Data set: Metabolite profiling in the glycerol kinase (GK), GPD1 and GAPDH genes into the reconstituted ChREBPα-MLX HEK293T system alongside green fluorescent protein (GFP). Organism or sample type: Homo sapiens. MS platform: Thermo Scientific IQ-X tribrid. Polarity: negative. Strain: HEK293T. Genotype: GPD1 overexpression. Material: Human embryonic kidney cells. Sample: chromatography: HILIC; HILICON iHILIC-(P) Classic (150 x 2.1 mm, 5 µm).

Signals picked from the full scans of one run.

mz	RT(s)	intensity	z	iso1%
173.082	260	6.0e4	-	-
96.009	260	4.8e4	-	-
208.028	260	4.2e4	-	-
159.066	260	2.3e4	-	-
202.108	260	1.6e4	-	-
137.987	260	1.6e4	-	-
79.958	260	1.5e4	-	-
144.067	260	1.4e4	-	-
189.040	262	1.9e5	1	7
435.173	262	2.0e4	-	-
360.071	262	1.9e4	-	-
173.093	262	1.8e4	-	-
384.081	262	1.5e4	-	-
250.108	262	1.5e4	-	-
317.008	262	1.3e4	-	-
199.072	263	8.3e4	-	-
493.137	263	2.5e4	-	-
218.080	263	1.7e4	-	-
75.009	265	8.4e4	-	-
243.067	265	2.1e4	-	-
301.085	266	1.5e5	1	11
84.045	266	1.2e5	1	5
72.045	266	9.0e4	-	-
244.063	266	7.2e4	1	13
230.048	266	4.9e4	-	-
300.088	266	4.1e4	-	-
313.044	266	3.2e4	-	-
422.100	266	2.9e4	-	-
297.070	266	2.8e4	1	20
274.074	266	1.7e4	-	-
406.126	266	1.6e4	-	-
304.084	269	9.2e4	1	10
173.057	269	6.3e4	-	-
193.071	269	4.1e4	-	-
201.113	269	2.3e4	-	-
192.067	270	7.7e4	-	-
692.321	270	7.4e4	1	32
225.972	270	5.4e4	-	-
227.970	270	5.3e4	-	-
73.029	270	5.2e4	-	-
